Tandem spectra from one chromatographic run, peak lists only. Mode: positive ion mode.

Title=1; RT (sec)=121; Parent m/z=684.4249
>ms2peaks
140.0374:33%
362.2348:42%
363.2390:5%
492.2395:6%
652.4012:6%
682.4064:6%
684.4254:100%

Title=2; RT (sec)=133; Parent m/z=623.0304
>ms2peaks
393.9715:27%
455.9879:26%
475.9944:20%
477.9895:36%
540.0067:73%
558.0161:27%
623.0326:100%

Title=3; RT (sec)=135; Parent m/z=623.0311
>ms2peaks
393.9687:29%
413.9769:20%
455.9859:30%
475.9939:21%
477.9910:34%
540.0049:88%
558.0176:37%
623.0317:100%

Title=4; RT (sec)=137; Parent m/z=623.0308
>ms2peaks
331.9537:20%
393.9691:26%
413.9760:27%
415.9740:22%
455.9879:28%
475.9930:38%
477.9899:53%
540.0060:93%
558.0168:36%
623.0306:100%

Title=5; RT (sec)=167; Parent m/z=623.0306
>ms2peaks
331.9528:25%
393.9704:36%
413.9757:22%
455.9874:24%
475.9936:30%
477.9896:39%
540.0057:83%
558.0162:36%
623.0323:100%

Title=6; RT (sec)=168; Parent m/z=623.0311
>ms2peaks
393.9705:32%
415.9730:23%
455.9862:24%
475.9917:22%
477.9895:26%
540.0073:79%
558.0174:35%
623.0312:100%

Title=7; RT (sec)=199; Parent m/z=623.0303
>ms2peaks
331.9532:27%
393.9715:35%
413.9743:25%
415.9685:22%
455.9868:30%
475.9928:43%
477.9884:48%
540.0040:97%
558.0164:42%
623.0311:100%

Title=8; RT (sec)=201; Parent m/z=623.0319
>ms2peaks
331.9528:23%
393.9704:36%
413.9765:18%
455.9853:18%
475.9948:28%
477.9900:34%
540.0072:81%
558.0157:33%
623.0321:100%

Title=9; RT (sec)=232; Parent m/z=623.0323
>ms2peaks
331.9519:23%
393.9685:35%
413.9752:22%
455.9864:30%
475.9928:35%
477.9877:40%
540.0062:82%
558.0156:29%
623.0325:100%

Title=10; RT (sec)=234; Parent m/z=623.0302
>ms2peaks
393.9699:27%
413.9757:22%
455.9873:24%
477.9885:39%
540.0050:68%
558.0184:21%
623.0321:100%

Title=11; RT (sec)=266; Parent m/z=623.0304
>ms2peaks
393.9696:36%
475.9949:24%
477.9885:40%
540.0060:88%
558.0157:44%
623.0322:100%

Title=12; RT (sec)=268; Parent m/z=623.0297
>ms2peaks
393.9705:29%
455.9875:28%
475.9952:22%
477.9883:38%
540.0052:70%
558.0151:22%
623.0323:100%

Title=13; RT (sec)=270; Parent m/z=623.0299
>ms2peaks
393.9714:36%
415.9722:24%
455.9852:25%
475.9937:31%
477.9896:44%
540.0062:90%
558.0170:47%
623.0328:100%

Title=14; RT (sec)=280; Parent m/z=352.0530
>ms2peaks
91.0535:5%
119.0484:6%
120.0564:100%
121.0609:8%
136.0751:19%
198.9748:51%
200.9727:50%
334.0432:58%
335.0464:10%
336.0412:51%

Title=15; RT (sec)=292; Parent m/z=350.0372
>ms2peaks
107.0487:32%
120.0564:100%
121.0634:18%
146.0594:87%
184.9589:20%
186.9569:19%
198.9747:66%
223.9700:16%
332.0274:65%
334.0369:50%

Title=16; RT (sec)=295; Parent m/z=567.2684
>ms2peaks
160.0742:7%
507.2480:9%
523.2442:18%
567.2692:100%

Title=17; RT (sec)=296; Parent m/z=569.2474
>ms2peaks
305.0917:2%
507.2498:3%
523.2441:12%
524.2476:4%
551.2388:1%
567.2698:13%
569.2491:100%

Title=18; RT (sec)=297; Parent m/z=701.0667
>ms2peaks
146.0592:52%
147.0666:23%
223.9701:12%
225.9680:11%
332.0274:61%
334.0258:60%
350.0377:93%
351.0417:16%
352.0359:100%
353.0390:15%

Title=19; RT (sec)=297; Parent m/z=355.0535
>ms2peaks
107.0485:19%
120.0561:42%
121.0613:17%
146.0592:37%
147.0632:35%
186.9569:21%
200.9724:34%
225.9681:14%
335.0289:100%
336.0396:36%

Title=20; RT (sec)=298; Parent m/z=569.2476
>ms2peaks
305.0906:2%
507.2483:2%
523.2427:11%
524.2457:3%
567.2689:13%
569.2487:100%

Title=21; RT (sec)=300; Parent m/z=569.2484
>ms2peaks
523.2454:13%
524.2465:5%
567.2709:26%
569.2496:100%

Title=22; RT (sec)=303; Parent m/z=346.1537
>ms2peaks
107.0485:21%
120.0564:23%
121.0642:6%
146.0593:60%
147.0676:9%
159.0676:8%
184.9590:29%
198.9752:11%
223.9704:23%
332.0278:100%

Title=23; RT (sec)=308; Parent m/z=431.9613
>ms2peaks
183.0802:12%
211.0743:27%
289.9933:100%
290.9968:15%
291.9916:93%
368.9124:24%
370.9099:41%
372.9087:18%
429.9651:26%
431.9629:62%

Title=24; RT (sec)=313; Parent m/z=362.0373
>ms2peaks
107.0488:21%
146.0595:100%
147.0637:9%
214.9696:11%
216.9679:8%
253.9806:34%
254.9867:7%
255.9787:30%
256.9856:7%
362.0382:34%

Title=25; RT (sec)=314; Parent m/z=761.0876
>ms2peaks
146.0592:87%
147.0637:9%
253.9802:28%
255.9785:25%
362.0382:43%
364.0362:43%
380.0483:100%
381.0518:20%
382.0466:92%
383.0502:13%

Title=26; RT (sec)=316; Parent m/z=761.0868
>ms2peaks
146.0595:91%
147.0635:9%
253.9807:28%
255.9791:24%
362.0381:47%
364.0364:42%
380.0488:100%
381.0524:18%
382.0471:99%
383.0504:14%

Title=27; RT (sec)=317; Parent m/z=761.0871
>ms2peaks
107.0484:10%
146.0592:83%
253.9807:25%
255.9789:28%
362.0382:40%
364.0366:41%
380.0488:93%
381.0528:19%
382.0467:100%
383.0501:15%

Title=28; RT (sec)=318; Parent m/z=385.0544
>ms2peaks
107.0483:25%
146.0593:100%
147.0627:63%
216.9670:24%
217.9705:15%
255.9787:45%
256.9825:40%
364.0356:27%
365.0395:100%
383.0506:16%

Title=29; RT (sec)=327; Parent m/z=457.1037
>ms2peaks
127.0317:26%
128.0385:4%
137.0590:6%
177.0779:4%
248.0616:7%
249.0682:8%
454.0699:6%
455.0713:5%
457.1046:100%

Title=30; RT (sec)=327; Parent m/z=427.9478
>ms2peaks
107.0486:16%
121.0642:9%
146.0593:100%
147.0658:16%
197.9667:20%
199.9648:9%
264.8674:11%
303.8788:9%
409.9378:28%
411.9367:55%

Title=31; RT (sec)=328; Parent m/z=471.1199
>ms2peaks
121.0638:11%
146.0592:100%
147.0658:30%
278.8830:11%
409.9377:11%
411.9364:20%
413.9345:12%
427.9487:19%
429.9473:55%
431.9456:27%

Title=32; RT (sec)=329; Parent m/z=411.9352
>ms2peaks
107.0488:14%
121.0643:6%
146.0593:100%
147.0653:20%
197.9666:11%
199.9649:10%
264.8680:7%
303.8791:7%
409.9379:11%
411.9377:28%

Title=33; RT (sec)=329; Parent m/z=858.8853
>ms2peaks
146.0594:77%
147.0661:24%
303.8787:8%
409.9383:19%
411.9363:43%
413.9346:17%
427.9487:42%
429.9468:100%
430.9502:16%
431.9450:39%

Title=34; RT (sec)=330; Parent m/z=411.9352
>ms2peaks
107.0485:12%
121.0645:5%
146.0594:100%
147.0655:20%
197.9670:8%
199.9649:9%
264.8677:8%
303.8794:8%
409.9381:11%
411.9362:26%

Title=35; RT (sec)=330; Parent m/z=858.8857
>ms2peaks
146.0594:79%
147.0662:27%
303.8789:9%
409.9383:20%
411.9363:47%
413.9345:18%
427.9490:44%
429.9468:100%
430.9507:16%
431.9450:39%

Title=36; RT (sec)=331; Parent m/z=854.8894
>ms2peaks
146.0593:93%
147.0665:25%
409.9381:43%
411.9362:46%
413.9347:8%
427.9489:94%
428.9522:14%
429.9467:100%
430.9501:11%
431.9449:17%

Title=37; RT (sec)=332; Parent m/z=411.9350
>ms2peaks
107.0488:13%
146.0594:100%
147.0658:23%
197.9668:8%
199.9649:9%
264.8673:9%
301.8804:5%
303.8792:9%
409.9386:12%
411.9365:29%

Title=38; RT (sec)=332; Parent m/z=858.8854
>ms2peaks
146.0592:82%
147.0661:26%
409.9376:21%
411.9359:48%
413.9340:19%
427.9482:45%
428.9518:9%
429.9461:100%
430.9496:16%
431.9445:39%

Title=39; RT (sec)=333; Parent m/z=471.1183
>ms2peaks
121.0638:13%
146.0592:100%
147.0659:26%
409.9380:12%
411.9358:25%
413.9337:14%
427.9483:24%
429.9463:68%
430.9506:12%
431.9451:32%

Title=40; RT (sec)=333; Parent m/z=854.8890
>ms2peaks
146.0592:90%
147.0664:29%
301.8802:8%
409.9379:42%
411.9359:43%
427.9484:96%
428.9520:13%
429.9464:100%
430.9503:11%
431.9445:16%

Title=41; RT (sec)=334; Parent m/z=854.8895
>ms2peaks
146.0593:98%
147.0665:27%
303.8786:8%
409.9379:45%
411.9362:46%
427.9483:97%
428.9519:15%
429.9465:100%
430.9494:11%
431.9448:16%

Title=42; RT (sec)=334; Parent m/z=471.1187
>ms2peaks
121.0645:11%
146.0593:100%
147.0657:28%
409.9381:16%
411.9361:34%
413.9340:14%
427.9484:32%
429.9466:87%
430.9503:15%
431.9446:43%

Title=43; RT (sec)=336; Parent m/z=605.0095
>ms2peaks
121.0644:9%
146.0593:100%
147.0660:28%
409.9376:12%
411.9362:25%
413.9352:10%
427.9482:31%
429.9466:67%
430.9498:11%
431.9445:30%

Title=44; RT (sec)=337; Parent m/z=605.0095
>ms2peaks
121.0642:10%
146.0594:100%
147.0666:29%
409.9372:14%
411.9365:22%
413.9347:12%
427.9484:32%
429.9465:68%
430.9502:11%
431.9447:33%

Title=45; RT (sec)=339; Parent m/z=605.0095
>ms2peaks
121.0640:10%
146.0595:100%
147.0663:27%
409.9385:12%
411.9364:24%
413.9352:10%
427.9491:27%
429.9472:61%
430.9499:10%
431.9452:27%

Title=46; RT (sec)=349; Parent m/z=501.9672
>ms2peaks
107.0487:14%
121.0641:13%
146.0597:25%
148.0753:48%
224.9776:13%
303.8959:10%
305.8942:25%
307.8930:11%
499.9708:47%
501.9685:100%

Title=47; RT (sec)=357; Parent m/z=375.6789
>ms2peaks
144.0801:100%
145.0831:10%
146.0597:5%
147.0677:5%
173.1066:6%
225.9857:6%
227.9836:5%
357.0599:6%
359.0577:5%
375.6792:7%

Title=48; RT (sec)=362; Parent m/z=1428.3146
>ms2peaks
714.1609:100%
715.1646:47%
716.1680:12%
717.1693:2%

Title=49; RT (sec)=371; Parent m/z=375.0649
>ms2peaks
107.0486:57%
143.0722:83%
146.0593:36%
221.9906:100%
223.9884:88%
251.0160:22%
253.0149:20%
259.0983:17%
355.0430:18%
359.0570:17%

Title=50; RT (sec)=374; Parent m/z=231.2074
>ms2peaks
96.0807:4%
223.1918:5%
231.2080:100%

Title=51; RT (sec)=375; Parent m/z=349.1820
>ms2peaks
196.0820:15%
333.1208:6%
340.6698:100%
341.1710:48%
341.6729:14%
349.1830:25%

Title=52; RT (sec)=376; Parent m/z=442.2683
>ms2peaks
210.0666:13%
225.0897:19%
288.9850:46%
290.9827:8%
304.0088:100%
305.0125:14%
306.0067:27%
382.9272:56%
383.9295:7%
384.9250:33%

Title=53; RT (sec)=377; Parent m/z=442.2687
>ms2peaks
182.0717:7%
210.0669:12%
225.0907:19%
288.9857:42%
290.9831:11%
304.0090:100%
305.0130:12%
306.0071:19%
382.9271:47%
384.9249:26%

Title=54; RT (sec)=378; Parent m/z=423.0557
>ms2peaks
107.0483:12%
143.0723:49%
146.0591:5%
148.0745:7%
269.9768:100%
270.9801:11%
299.0034:25%
405.0456:21%
406.0493:4%
423.0556:14%

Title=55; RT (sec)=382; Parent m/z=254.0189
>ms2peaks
131.0601:4%
145.0737:7%
146.0835:11%
159.0780:6%
160.0862:18%
175.1102:9%
190.0964:4%
254.0191:100%

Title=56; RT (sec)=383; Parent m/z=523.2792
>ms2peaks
130.0970:10%
162.0544:7%
163.1480:14%
209.1390:6%
323.1022:28%
349.1176:7%
373.2959:9%
477.3078:17%
521.2964:8%
523.2806:100%

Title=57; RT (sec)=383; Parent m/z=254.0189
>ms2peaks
131.0600:6%
146.0831:16%
159.0782:6%
160.0863:13%
174.1024:4%
175.1099:10%
188.1178:5%
190.0970:4%
246.1836:5%
254.0196:100%

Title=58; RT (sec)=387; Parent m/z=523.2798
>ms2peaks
130.0970:8%
163.1477:11%
176.0704:7%
209.1390:5%
255.1129:5%
323.1024:14%
373.2970:6%
477.3069:10%
521.2964:9%
523.2805:100%

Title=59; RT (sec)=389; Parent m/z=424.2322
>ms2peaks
126.0541:14%
137.0589:7%
138.0546:12%
163.1474:19%
178.0489:4%
362.2329:11%
405.2380:46%
406.2259:16%
407.2258:4%
424.2321:100%

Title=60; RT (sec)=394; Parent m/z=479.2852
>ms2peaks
134.0598:10%
138.0543:29%
163.1472:35%
178.0492:93%
179.0526:9%
206.0441:53%
238.0702:52%
420.2375:100%
421.2413:25%
479.2853:33%

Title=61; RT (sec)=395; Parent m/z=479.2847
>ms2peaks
138.0545:25%
163.1474:39%
178.0493:87%
179.0528:9%
206.0443:58%
210.0748:9%
238.0704:57%
420.2379:100%
421.2414:23%
479.2863:37%

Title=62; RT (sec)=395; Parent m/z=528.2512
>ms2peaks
127.0318:12%
168.0756:4%
170.0921:6%
202.0638:47%
203.0672:4%
338.0806:11%
376.0965:3%
378.1108:3%
392.1280:3%
528.2523:100%

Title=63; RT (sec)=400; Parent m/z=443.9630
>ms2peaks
107.0486:20%
146.0596:100%
147.0650:14%
211.9823:19%
213.9800:13%
277.8760:14%
292.8990:16%
425.9555:28%
427.9643:29%
443.9630:13%

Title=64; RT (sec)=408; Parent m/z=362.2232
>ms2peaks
146.0960:9%
200.1430:15%
214.1584:15%
215.1654:12%
228.1741:5%
360.3079:4%
362.2245:100%

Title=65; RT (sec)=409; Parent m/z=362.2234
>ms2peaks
146.0961:11%
200.1438:12%
214.1586:15%
215.1664:12%
228.1744:6%
360.2186:5%
362.2249:100%

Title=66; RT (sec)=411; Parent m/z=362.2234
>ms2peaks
146.0962:10%
196.0833:9%
200.1431:13%
214.1589:16%
215.1659:11%
228.1764:5%
360.2171:5%
362.2248:100%

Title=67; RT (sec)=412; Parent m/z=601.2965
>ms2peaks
196.0826:100%
196.1880:2%
197.0846:21%
206.0443:4%
224.0548:3%
601.2979:10%

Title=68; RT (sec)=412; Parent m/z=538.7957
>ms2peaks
141.0568:11%
176.0701:8%
196.0822:11%
267.9609:55%
394.8658:25%
507.2856:6%
521.7702:100%
522.7741:10%
523.2798:8%
537.2955:40%

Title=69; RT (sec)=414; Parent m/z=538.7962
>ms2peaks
141.0569:10%
176.0698:6%
267.9612:46%
268.9645:5%
394.8663:20%
491.2902:5%
521.7705:80%
522.7742:8%
523.2803:7%
537.2958:100%

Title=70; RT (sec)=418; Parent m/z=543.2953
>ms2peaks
160.0750:15%
162.0547:16%
163.1478:18%
196.0823:100%
197.0847:8%
523.2800:19%
540.2822:10%
540.3793:11%
541.2910:74%
543.2956:16%

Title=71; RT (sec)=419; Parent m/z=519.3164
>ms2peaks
70.0648:34%
112.0866:31%
114.1022:7%
130.0973:11%
160.0751:7%
163.1474:16%
206.0437:8%
425.2894:6%
462.2500:7%
519.3175:100%

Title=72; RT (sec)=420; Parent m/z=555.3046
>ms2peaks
162.0542:7%
163.1469:11%
176.0695:6%
196.0821:100%
197.0850:7%
295.1087:6%
323.1022:11%
537.2952:9%
553.2884:13%
555.3053:64%

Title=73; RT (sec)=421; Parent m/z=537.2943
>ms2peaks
141.0563:6%
163.1471:4%
267.9612:32%
394.8662:12%
491.2899:5%
493.2704:6%
520.3628:6%
521.7707:53%
522.7733:6%
537.2957:100%

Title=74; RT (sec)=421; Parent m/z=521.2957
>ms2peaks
70.0648:54%
112.0863:53%
130.0975:19%
163.1474:34%
206.0441:36%
370.2007:19%
444.2376:16%
462.2493:32%
519.3174:100%
521.2987:20%

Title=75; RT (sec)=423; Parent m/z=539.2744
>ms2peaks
141.0566:4%
160.0749:7%
163.1475:7%
267.9612:21%
394.8662:8%
493.2696:9%
520.3624:7%
521.7698:34%
537.2951:68%
539.2747:100%

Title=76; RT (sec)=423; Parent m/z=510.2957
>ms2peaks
160.0748:7%
163.1472:7%
464.2421:6%
478.2589:7%
479.2620:5%
481.2690:86%
482.2722:25%
507.2846:17%
508.2869:12%
510.2957:100%

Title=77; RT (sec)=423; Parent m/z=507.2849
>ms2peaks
70.0649:9%
112.0861:9%
160.0752:23%
163.1471:11%
464.2438:8%
478.2581:28%
481.2693:100%
482.2744:8%
505.3018:21%
507.2849:49%

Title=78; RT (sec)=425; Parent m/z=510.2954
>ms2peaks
160.0757:8%
161.0709:7%
163.1474:8%
464.2454:6%
478.2581:5%
481.2696:88%
482.2732:27%
507.2852:15%
508.2876:11%
510.2965:100%

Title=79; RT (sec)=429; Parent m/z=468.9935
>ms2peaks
134.0718:9%
143.0723:77%
198.9748:30%
200.9728:28%
221.9907:97%
222.9935:12%
223.9886:100%
450.9833:21%
452.9813:9%
468.9942:16%

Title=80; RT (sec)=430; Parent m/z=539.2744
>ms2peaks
160.0748:6%
163.1475:20%
267.9614:4%
493.2688:5%
510.2484:11%
521.2651:5%
521.7704:4%
537.2642:17%
537.2953:51%
539.2751:100%

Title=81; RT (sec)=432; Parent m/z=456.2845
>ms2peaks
163.1474:26%
186.1018:20%
214.0973:44%
242.0921:100%
243.0953:15%
260.1027:93%
406.2487:12%
424.2596:41%
425.2628:14%
456.2863:19%

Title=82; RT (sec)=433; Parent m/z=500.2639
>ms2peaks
134.0598:9%
152.0702:33%
153.0734:3%
163.1483:1%
348.2174:2%
438.2636:3%
454.2594:9%
455.2622:2%
498.2851:7%
500.2647:100%

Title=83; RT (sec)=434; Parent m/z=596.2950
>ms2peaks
163.1471:12%
180.0870:20%
190.0858:15%
196.0819:22%
249.0869:9%
328.1290:8%
414.1304:7%
519.2845:14%
594.3171:25%
596.2971:100%

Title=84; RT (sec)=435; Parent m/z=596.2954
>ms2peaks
163.1476:21%
180.0879:15%
190.0855:16%
196.0822:20%
319.1070:10%
328.1290:11%
519.2859:75%
520.2892:25%
594.3169:45%
596.2975:100%

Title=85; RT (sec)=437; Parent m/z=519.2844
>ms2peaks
121.0644:41%
143.0723:15%
163.1481:18%
237.1019:17%
269.9773:29%
323.1025:13%
349.8859:36%
475.2601:37%
498.9711:16%
519.2864:100%

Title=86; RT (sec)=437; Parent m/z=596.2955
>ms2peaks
163.1482:23%
180.0882:9%
190.0851:8%
196.0820:18%
319.1072:20%
501.2746:9%
519.2852:100%
520.2885:35%
594.3181:35%
596.2972:78%

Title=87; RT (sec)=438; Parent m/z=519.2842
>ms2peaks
162.0542:25%
163.1474:38%
176.0699:19%
269.9766:18%
295.1071:23%
323.1023:100%
324.1059:19%
349.1172:19%
475.2590:18%
519.2844:36%

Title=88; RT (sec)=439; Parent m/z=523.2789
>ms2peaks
162.0544:9%
163.1476:12%
176.0699:7%
267.1124:5%
295.1073:8%
323.1023:38%
324.1055:8%
341.1129:4%
349.1181:8%
523.2808:100%

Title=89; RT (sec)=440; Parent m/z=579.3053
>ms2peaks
163.1474:9%
176.0698:16%
277.0966:10%
303.1123:4%
305.0927:4%
323.1025:5%
337.1186:10%
363.1338:7%
404.2434:4%
579.3067:100%

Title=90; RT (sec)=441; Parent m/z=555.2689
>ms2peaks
160.0755:9%
163.1479:11%
164.0700:8%
174.0556:4%
196.0822:8%
509.2654:6%
537.2941:6%
552.3128:6%
553.2908:100%
555.2719:23%

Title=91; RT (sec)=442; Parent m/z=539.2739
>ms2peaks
163.1478:11%
239.0815:26%
240.0881:16%
241.0967:27%
399.1548:6%
519.8947:7%
521.8921:7%
523.2808:14%
537.2965:36%
539.2758:100%

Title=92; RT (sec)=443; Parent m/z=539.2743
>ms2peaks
163.1478:9%
239.0811:36%
240.0881:22%
241.0965:36%
292.8996:8%
417.2541:7%
519.8939:7%
523.2804:9%
537.2960:23%
539.2756:100%

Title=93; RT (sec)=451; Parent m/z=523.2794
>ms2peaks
160.0753:3%
163.1478:3%
305.0919:4%
461.2798:8%
462.2831:3%
477.2747:22%
478.2782:7%
505.2700:3%
521.3007:79%
523.2813:100%

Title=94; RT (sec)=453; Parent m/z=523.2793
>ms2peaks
160.0752:3%
163.1476:4%
305.0915:6%
461.2796:8%
462.2827:3%
477.2742:18%
478.2776:6%
505.2696:3%
521.3006:83%
523.2807:100%

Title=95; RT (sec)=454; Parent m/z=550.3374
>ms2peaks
144.0799:42%
146.0597:23%
160.0752:37%
163.1478:100%
174.0545:43%
485.2444:26%
521.2650:17%
524.2639:43%
535.2798:20%
537.2590:24%

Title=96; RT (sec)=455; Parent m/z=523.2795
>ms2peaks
160.0751:3%
163.1476:3%
305.0918:5%
461.2796:9%
462.2829:3%
477.2745:16%
478.2780:5%
505.2699:3%
521.3008:87%
523.2807:100%

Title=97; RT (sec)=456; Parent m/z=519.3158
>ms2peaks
160.0749:41%
163.1473:27%
187.0858:28%
305.0915:16%
461.2791:100%
462.2823:27%
477.2740:56%
478.2770:19%
489.2744:27%
503.2901:27%

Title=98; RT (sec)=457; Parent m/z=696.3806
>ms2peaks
127.0314:3%
185.0976:100%
186.1024:18%
187.0957:4%
229.0874:9%
230.0949:10%
616.4150:4%
696.3816:33%

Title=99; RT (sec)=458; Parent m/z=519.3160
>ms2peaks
160.0753:42%
163.1477:24%
187.0862:29%
200.0938:10%
225.1020:17%
461.2797:100%
462.2832:26%
477.2747:28%
489.2749:27%
503.2907:28%

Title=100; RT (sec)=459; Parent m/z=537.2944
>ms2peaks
160.0757:3%
163.1474:6%
239.0809:5%
240.0881:4%
241.0966:7%
477.2754:3%
490.2587:5%
491.2890:4%
535.2812:11%
537.2961:100%

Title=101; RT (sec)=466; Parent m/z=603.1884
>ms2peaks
163.1473:7%
174.0549:5%
196.0822:17%
330.2065:3%
555.1867:8%
557.1844:9%
569.2880:7%
570.2891:3%
601.1917:88%
603.1896:100%

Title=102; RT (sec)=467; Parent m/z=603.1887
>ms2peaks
163.1476:6%
174.0544:6%
196.0822:20%
330.2055:3%
555.1844:8%
557.1836:9%
569.2855:11%
570.2854:3%
601.1902:90%
603.1887:100%

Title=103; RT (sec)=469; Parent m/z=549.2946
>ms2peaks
95.0489:3%
159.0913:2%
160.0747:4%
163.1476:2%
187.0862:38%
188.0894:4%
445.2844:30%
446.2886:9%
489.2752:3%
549.2953:100%

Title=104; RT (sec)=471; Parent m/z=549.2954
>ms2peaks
95.0488:3%
160.0753:2%
163.1478:4%
187.0862:43%
188.0888:5%
445.2846:27%
446.2884:8%
489.2724:3%
491.2888:2%
549.2957:100%

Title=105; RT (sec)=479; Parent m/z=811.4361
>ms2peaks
224.0553:3%
362.2329:3%
386.2329:12%
387.2357:4%
405.2384:3%
406.2224:100%
407.2259:24%
408.2296:4%

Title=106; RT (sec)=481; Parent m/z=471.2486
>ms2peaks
99.0439:16%
109.1008:7%
121.1004:12%
135.1157:12%
163.1472:7%
191.1786:17%
195.1596:8%
246.0758:15%
333.1080:18%
471.2484:100%

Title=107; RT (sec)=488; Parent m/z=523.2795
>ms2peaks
160.0754:9%
163.1472:6%
305.0920:2%
461.2803:2%
477.2753:10%
478.2793:3%
520.2896:3%
521.2665:5%
521.3012:25%
523.2803:100%

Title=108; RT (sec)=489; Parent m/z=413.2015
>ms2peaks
99.0439:100%
100.0468:5%
135.1166:4%
191.1793:12%
220.1068:5%
229.1478:5%
315.1649:14%
327.1823:5%
411.2841:5%
413.2024:75%

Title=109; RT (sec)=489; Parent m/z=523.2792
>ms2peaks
160.0754:7%
163.1471:5%
305.0919:3%
323.1030:2%
461.2804:4%
477.2754:11%
478.2791:4%
520.2894:3%
521.3018:24%
523.2810:100%

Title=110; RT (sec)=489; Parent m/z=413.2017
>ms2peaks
99.0438:100%
191.1796:7%
229.1469:5%
315.1650:10%
327.1826:4%
410.2822:5%
411.2832:4%
413.2021:86%

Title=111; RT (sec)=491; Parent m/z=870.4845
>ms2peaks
138.0545:7%
163.1474:5%
206.0445:10%
224.0549:28%
348.2168:4%
406.2225:14%
447.2490:6%
465.2703:46%
466.2735:12%
870.4855:100%

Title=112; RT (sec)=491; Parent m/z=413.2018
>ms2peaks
99.0436:100%
191.1791:5%
229.1461:5%
315.1652:10%
405.2175:4%
405.7177:4%
410.2799:5%
413.2021:70%

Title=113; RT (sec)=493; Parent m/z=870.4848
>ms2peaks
138.0549:5%
163.1483:4%
206.0446:10%
224.0553:25%
348.2160:4%
406.2224:14%
407.2271:3%
465.2710:56%
466.2740:14%
870.4872:100%

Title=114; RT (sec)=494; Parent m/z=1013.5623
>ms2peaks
507.2850:100%
508.2885:32%
509.2929:5%
1013.5645:16%

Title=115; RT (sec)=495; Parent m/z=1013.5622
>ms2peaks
507.2855:100%
508.2889:31%
509.2920:6%
1013.5649:17%

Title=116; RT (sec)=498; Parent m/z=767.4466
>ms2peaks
163.1476:14%
178.0492:12%
206.0442:39%
224.0549:100%
225.0580:11%
348.2166:31%
349.2203:6%
388.2116:29%
389.2158:7%
420.2376:13%

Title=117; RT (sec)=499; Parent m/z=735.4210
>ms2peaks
163.1477:16%
178.0494:17%
180.0647:5%
206.0441:43%
207.0481:5%
224.0548:100%
225.0581:10%
348.2175:5%
388.2113:19%
389.2147:5%

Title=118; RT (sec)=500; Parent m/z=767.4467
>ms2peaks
163.1475:17%
178.0493:15%
196.0824:7%
206.0442:41%
224.0547:100%
225.0581:10%
348.2166:31%
349.2205:7%
388.2116:29%
420.2376:13%

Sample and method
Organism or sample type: Dendrilla (sponge)
Study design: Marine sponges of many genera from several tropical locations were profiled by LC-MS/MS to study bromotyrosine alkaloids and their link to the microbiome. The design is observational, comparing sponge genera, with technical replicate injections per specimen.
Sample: method: C18 reversed phase, positive ESI, Bruker ImpactII Qq-TOF; setting: Solomon Islands; extract: dichloromethane-methanol (1:1); material: frozen sponge tissue
Data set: Mass spec data for marine sponges of disparate phylogeny
